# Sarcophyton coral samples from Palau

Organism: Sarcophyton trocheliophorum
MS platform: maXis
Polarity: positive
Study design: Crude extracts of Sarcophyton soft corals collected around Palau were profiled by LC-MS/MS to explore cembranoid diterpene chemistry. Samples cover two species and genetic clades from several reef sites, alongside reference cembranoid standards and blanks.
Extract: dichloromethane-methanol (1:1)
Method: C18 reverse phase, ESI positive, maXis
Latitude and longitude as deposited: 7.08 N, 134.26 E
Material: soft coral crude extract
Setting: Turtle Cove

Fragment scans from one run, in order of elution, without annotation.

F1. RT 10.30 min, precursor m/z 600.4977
93.0333	18
109.0683	16
119.0563	39
133.0706	20
135.0526	18
145.0750	20
147.0878	19
149.0694	13
149.1042	18
161.1089	21
173.1081	14
177.0670	13
179.1205	59
197.1100	16
225.1414	17
253.1806	43
281.1741	33
283.1870	19
299.1848	38
301.2024	15
324.2853	16
326.2027	16
341.1937	41
342.2011	23
343.2160	59
345.2238	21
347.2464	17
349.2608	22
359.2789	14
377.2954	29
531.4370	30
539.4268	17
540.4305	14
541.4515	16
597.4490	100
598.4583	70

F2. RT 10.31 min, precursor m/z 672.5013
111.0854	4
121.0688	5
123.0869	5
135.0880	5
145.0778	5
147.0900	6
149.1040	9
161.1086	4
176.1236	5
284.1867	7
344.3410	5
352.2516	30
353.2550	11
354.2631	7
355.2142	7
381.3445	9
383.3552	6
384.3549	4
385.2277	4
416.2503	90
417.2548	19
418.2394	7
558.3724	4
608.4939	15
609.5028	14
611.4683	9
615.4775	4
629.3686	9
630.3669	4
668.5970	4
669.4168	4
669.4869	13
669.5873	19
670.4898	15
670.5523	19
672.5013	100

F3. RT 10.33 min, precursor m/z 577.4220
107.0536	2
123.0874	1
149.0706	2
149.1068	2
155.0627	1
173.1043	2
196.0733	15
197.0750	2
203.1192	2
261.1682	2
299.1451	2
301.1970	3
305.2337	1
318.1957	2
318.2308	2
320.2110	2
321.1687	12
321.2218	2
322.1702	4
323.1869	18
324.1840	3
325.2002	11
326.2012	2
327.2229	2
339.1869	3
369.3511	2
463.2932	2
542.5262	1
574.4476	6
574.5257	5
574.6353	1
575.4591	33
577.4216	100

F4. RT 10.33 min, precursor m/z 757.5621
91.0192	2
97.0673	2
107.0535	2
129.9730	2
135.0892	2
147.0885	3
147.9871	6
175.1262	3
184.0499	10
203.1617	3
204.1633	3
269.2124	2
270.2153	2
295.3027	4
308.2878	2
311.2581	3
347.2150	2
349.1859	2
361.2613	12
362.2660	17
363.2727	15
364.2707	2
383.3601	3
392.2824	5
393.2848	6
394.2936	3
469.3185	2
471.3265	18
472.3279	7
612.5494	3
651.5319	2
754.5651	4
754.6164	9
755.4769	2
755.6002	8
757.5628	100

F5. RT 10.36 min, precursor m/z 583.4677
282.2643	4
295.1904	5
299.1855	3
325.2036	13
326.2034	3
327.2154	18
328.2216	7
329.2327	43
330.2367	5
359.2108	2
580.4427	6
580.6305	7
581.2781	2
581.4512	50
581.6248	2
583.4684	100

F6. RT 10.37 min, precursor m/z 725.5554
104.0743	3
165.0664	3
175.0881	2
337.2596	2
347.2144	3
419.2408	2
420.2492	3
469.3091	35
470.3131	10
471.3111	1
601.5511	1
685.4355	4
722.5665	5
723.5121	6
723.5632	6
725.5557	100

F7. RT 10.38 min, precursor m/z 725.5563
104.0747	3
287.1848	2
337.2616	2
343.1771	2
347.2145	2
469.3083	39
470.3104	9
593.5182	3
685.4404	3
722.5493	3
723.5189	3
723.5496	3
725.5566	100

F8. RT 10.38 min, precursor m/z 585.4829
95.0511	5
147.0920	6
161.1051	4
197.1089	5
282.2643	8
325.2079	6
327.2153	22
329.2347	98
330.2373	14
331.2125	5
331.2495	6
332.2491	6
349.2621	4
582.4565	28
582.5787	6
583.2606	4
583.3671	5
583.4675	100
585.4839	62

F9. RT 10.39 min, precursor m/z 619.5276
200.1437	4
247.9158	4
269.9185	4
287.9301	4
289.9320	7
291.9196	4
317.2404	4
331.2556	3
331.9437	4
333.9352	5
349.2663	4
351.9491	6
359.2902	4
360.2252	3
363.2765	40
364.2798	14
371.9606	5
377.2941	7
393.9605	21
413.9705	8
415.9660	11
416.9468	5
455.9785	21
457.9800	6
475.9890	21
477.9833	35
540.0019	81
541.0054	5
558.0148	33
601.5595	7
602.0184	4
616.4773	7
616.5720	3
617.4691	13
617.5557	4
619.5270	100

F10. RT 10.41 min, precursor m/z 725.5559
104.0755	2
337.2617	2
347.2069	1
469.3082	36
470.3126	10
593.5089	2
601.5569	2
685.4428	3
722.5531	2
723.5560	2
725.5563	100

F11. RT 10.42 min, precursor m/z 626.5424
84.9924	6
95.0507	3
99.0107	6
144.0744	2
147.0891	3
171.0931	2
177.0682	4
189.1443	2
226.1616	2
297.1940	3
307.1863	2
311.2159	5
323.1881	3
341.1972	4
355.0580	2
367.2752	2
368.2669	2
369.2298	7
370.2340	3
371.2554	2
374.2293	2
476.9954	2
478.9864	2
541.0057	6
563.4389	4
565.4584	4
567.4647	2
607.6166	2
623.0309	32
623.3746	3
623.4680	10
623.5148	4
624.0349	15
624.4633	4
624.5189	13
626.5418	100

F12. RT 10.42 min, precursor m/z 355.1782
129.0324	6
179.0894	6
215.1091	6
237.0921	6
353.1583	8
355.1765	100

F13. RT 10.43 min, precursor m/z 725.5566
337.2601	2
469.3084	41
470.3117	11
593.5095	3
722.5527	2
725.5562	100

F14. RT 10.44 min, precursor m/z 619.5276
289.9267	2
290.9156	2
293.1960	3
311.9308	2
331.2508	6
331.9418	2
332.2586	2
333.9415	2
339.1810	2
348.2022	2
349.2638	5
351.9552	2
363.2776	38
364.2822	13
365.2787	2
367.2130	2
367.2731	2
377.3013	2
393.9620	5
413.9718	6
415.9640	3
455.9827	5
475.9856	7
477.9831	9
478.9774	2
540.0038	37
541.0010	3
558.0132	10
563.4432	2
601.5563	6
602.0269	2
616.4911	4
617.4724	5
619.5264	100

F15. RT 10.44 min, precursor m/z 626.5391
84.9932	10
99.0122	5
121.0706	2
144.0751	4
149.1055	2
191.1576	3
209.1678	3
223.0432	2
226.1626	2
284.9958	2
289.9295	2
297.1910	5
311.2077	6
323.1873	2
367.2113	5
367.2721	7
368.2195	3
369.2308	3
370.2316	2
371.2455	4
383.3583	4
395.9652	2
474.3097	3
478.9770	2
541.0071	6
559.0300	3
564.4434	2
565.4553	3
566.4576	2
623.0317	34
623.4625	13
623.5163	8
624.0351	12
624.4742	5
624.5206	14
626.5393	100

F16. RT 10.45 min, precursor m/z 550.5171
256.2480	24
259.2272	4
276.2533	100
277.2586	23
294.2665	9
296.3157	6

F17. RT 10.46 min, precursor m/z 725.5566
104.0752	3
337.2588	3
469.3084	43
470.3127	12
471.3144	3
593.5068	3
722.5588	4
723.5599	3
725.5574	100

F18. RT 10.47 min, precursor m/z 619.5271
179.1205	3
290.9146	2
303.2555	2
331.2513	5
331.9416	5
349.2643	7
350.2644	2
351.9455	2
352.9323	2
363.2774	48
364.2813	13
365.2013	3
373.9569	2
377.2962	6
393.9597	6
413.9689	3
415.9649	5
455.9830	8
475.9875	9
477.9841	10
540.0029	36
541.0118	3
558.0132	13
561.4277	2
601.5535	5
602.5617	4
616.4926	3
617.4840	3
619.5262	100

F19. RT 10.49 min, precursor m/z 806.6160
184.0500	1
496.3241	1
803.6236	2
804.6224	1
806.6153	100

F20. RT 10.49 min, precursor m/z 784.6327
247.2265	4
259.2263	18
260.2295	5
276.2535	100
277.2569	25
294.2648	12
310.2962	4
328.3089	19
329.3111	6
406.3620	4
424.3727	16
425.3735	5
586.5542	30
587.5559	14
588.5685	11
589.5717	5
604.5628	20
605.5681	8
766.6252	10
767.6255	9

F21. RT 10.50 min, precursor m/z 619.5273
331.2525	3
331.9417	3
349.2628	5
351.9486	2
363.2759	48
364.2807	11
393.9629	5
415.9634	3
455.9811	4
475.9891	4
477.9848	9
540.0038	21
541.0064	3
558.0124	7
577.4235	4
601.5504	4
602.5604	2
616.4844	3
617.4717	3
619.5265	100

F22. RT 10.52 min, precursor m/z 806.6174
104.0731	1
184.0519	1
496.3261	1
802.6275	1
803.5346	1
803.6168	2
804.6308	1
806.6156	100

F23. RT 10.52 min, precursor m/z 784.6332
111.0859	5
184.0502	8
247.2309	4
259.2286	10
276.2528	100
277.2561	24
294.2653	12
328.3099	24
375.2437	6
394.3596	5
424.3705	11
425.3758	5
586.5568	19
587.5539	12
588.5679	13
604.5648	15
605.5626	6
766.6275	9
767.6208	4
784.6292	10

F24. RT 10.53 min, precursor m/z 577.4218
95.0513	4
121.0696	5
148.0928	4
163.0494	5
165.0667	5
177.0694	4
179.0819	5
228.1642	5
268.2856	7
294.2271	5
319.2147	17
321.1679	9
323.1870	16
325.2044	10
339.1808	12
349.2595	6
473.3466	4
542.5256	7
543.5264	6
574.4500	9
574.5295	17
575.4158	26
575.4581	22
575.5328	7
577.4188	100

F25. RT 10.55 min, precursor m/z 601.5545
123.0523	2
123.0875	2
133.0715	2
167.1172	2
175.1249	2
179.1202	36
180.1228	5
193.1339	2
321.2309	3
331.2471	3
343.2108	3
347.2563	2
349.2630	8
359.2835	10
360.2837	3
377.2946	15
378.2960	5
429.3257	2
545.4844	2
598.4603	2
599.4662	9
601.5544	100

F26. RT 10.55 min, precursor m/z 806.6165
83.0486	1
95.0508	3
105.0807	2
165.0651	2
184.0485	4
195.0401	2
196.0515	2
210.1643	2
226.9389	2
255.1938	2
265.1268	2
301.1716	2
340.2265	3
421.2469	2
499.3379	2
532.2344	2
535.3124	2
665.5953	2
738.5629	3
740.5915	2
802.6249	4
803.2300	2
803.6281	14
803.7001	2
804.5372	2
804.6245	5
804.6793	5
806.6152	100

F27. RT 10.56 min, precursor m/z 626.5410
84.9915	8
109.0689	2
123.0840	2
157.0209	2
161.1059	4
240.1783	3
284.9952	4
287.9370	2
297.1918	4
307.1885	2
309.2002	3
311.2029	3
356.3467	4
369.2286	7
369.3489	2
370.2319	4
476.9938	2
478.9938	2
541.0117	2
559.0132	2
560.4993	30
561.4986	8
562.4846	3
563.4373	3
565.4603	9
606.6269	3
607.6248	3
622.0247	3
623.0334	51
623.4606	10
623.6147	2
624.0398	11
624.4748	7
624.5190	7
624.6256	2
626.5417	100

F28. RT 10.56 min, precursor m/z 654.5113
105.0368	62
106.0399	14
134.0687	11
162.0683	9
175.0879	8
230.1340	58
230.1795	5
231.1388	8
232.1517	17
234.1295	100
235.1335	32
237.2046	8
241.1213	7
244.1638	7
248.1480	6
249.1656	7
260.1422	9
287.1510	7
312.2075	6
341.2398	6
356.2873	6
363.2079	8
378.2753	6
397.1762	6
398.2708	6
486.3943	26
487.3881	11
516.3971	23
517.4038	8
651.4588	6
651.5182	32
652.5463	87
654.5042	21

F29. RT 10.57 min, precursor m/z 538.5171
252.2519	12
264.2525	100
265.2565	19
282.2643	19
283.2675	4
536.6130	5

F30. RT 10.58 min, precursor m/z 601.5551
107.0536	2
123.0532	2
133.0712	2
147.0899	1
167.1172	2
177.1401	1
179.1201	31
180.1245	4
193.1351	2
293.1956	3
301.1967	1
316.2547	2
321.2341	2
322.2362	2
331.2529	6
332.2515	2
347.1867	1
349.2621	11
350.2677	1
359.2852	9
360.2808	1
361.2975	1
377.2938	12
378.3037	3
429.3370	1
545.4849	2
598.4915	1
599.4677	4
601.5541	100

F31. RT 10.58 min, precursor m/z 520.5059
252.2530	14
264.2523	100
265.2558	17
282.2650	14

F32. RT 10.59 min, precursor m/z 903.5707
503.2426	9
504.2443	4
521.2545	4
537.2468	16
538.2530	27
539.2575	11
565.2428	26
566.2479	11
581.2759	11
582.2820	5
606.2466	5
607.2545	19
608.2587	5
624.2597	11
625.2662	97
626.2698	41
627.2700	10
885.5579	28
886.5652	17
887.5658	7
903.5704	100

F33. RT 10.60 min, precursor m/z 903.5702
503.2392	10
521.2534	7
537.2471	18
538.2552	38
539.2568	10
565.2440	31
566.2487	13
581.2740	11
606.2481	5
607.2540	21
608.2602	8
624.2578	9
625.2656	100
626.2688	42
627.2711	8
885.5580	28
886.5613	20
887.5630	7
903.5698	99

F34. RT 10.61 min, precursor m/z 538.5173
252.2519	11
264.2526	100
265.2563	18
282.2659	21
283.2679	9
536.6140	20

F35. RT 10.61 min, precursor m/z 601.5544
71.0476	2
109.0309	2
119.0594	1
123.0515	3
137.0686	1
147.0928	1
179.1199	26
180.1245	3
191.0081	1
193.1344	3
204.1170	1
289.2386	1
293.1975	2
301.1994	2
316.2518	7
317.2531	1
321.2255	2
331.2518	10
345.2247	1
347.1837	3
349.2614	13
350.2685	5
359.2852	8
360.2849	2
361.2929	1
377.2964	10
378.3000	2
379.3206	1
545.4958	1
599.4002	2
599.4648	6
599.5508	2
601.5541	100

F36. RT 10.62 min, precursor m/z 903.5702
503.2418	11
504.2472	5
521.2532	12
537.2498	21
538.2551	35
539.2587	15
565.2440	34
566.2466	12
581.2739	15
606.2484	5
607.2559	18
608.2599	9
624.2601	8
625.2659	100
626.2698	35
627.2712	8
885.5586	25
886.5637	15
903.5683	82

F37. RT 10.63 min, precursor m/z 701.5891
83.0499	28
95.0512	34
97.0669	64
121.0707	14
123.0865	33
133.0713	18
135.0882	22
137.1063	11
145.0726	11
147.0908	53
149.1057	26
150.1114	12
159.0907	30
161.1060	46
163.1216	22
173.1085	24
175.1240	25
177.1405	13
187.1258	20
201.1419	22
203.1584	49
215.1613	27
229.1773	20
255.1935	100
256.1971	22
285.2412	12
293.1978	19
297.2436	21
311.2601	79
312.2625	25
319.1760	28
409.3755	78
410.3797	26
699.4874	12
699.5245	14
701.5831	28

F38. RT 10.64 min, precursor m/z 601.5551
71.0472	1
123.0506	4
123.0873	1
137.0704	1
161.1067	2
175.1243	1
179.1189	23
180.1240	2
191.0075	2
193.1363	2
238.1241	1
289.2340	2
293.1949	2
307.2087	1
316.2506	5
317.2583	1
321.2269	2
331.2515	7
332.2544	2
342.2932	1
343.2148	1
347.1811	3
348.1900	2
349.2631	11
350.2655	3
359.2813	5
360.2883	1
377.2954	9
378.2999	3
545.4883	3
546.4898	1
598.4510	1
599.3969	1
599.4670	3
599.5329	2
601.5557	100

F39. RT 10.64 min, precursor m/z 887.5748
531.2353	7
549.2480	13
550.2473	4
559.2356	5
591.2585	61
592.2606	26
593.2653	6
608.2601	27
609.2695	100
610.2742	40
611.2719	8
869.5634	6
870.5701	4
885.5563	9
887.5743	71

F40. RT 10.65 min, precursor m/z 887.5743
531.2376	8
548.2385	6
549.2490	13
550.2509	6
559.2313	5
591.2595	65
592.2633	28
593.2675	6
608.2622	26
609.2709	100
610.2731	38
611.2776	8
869.5637	5
885.5608	4
887.5736	71
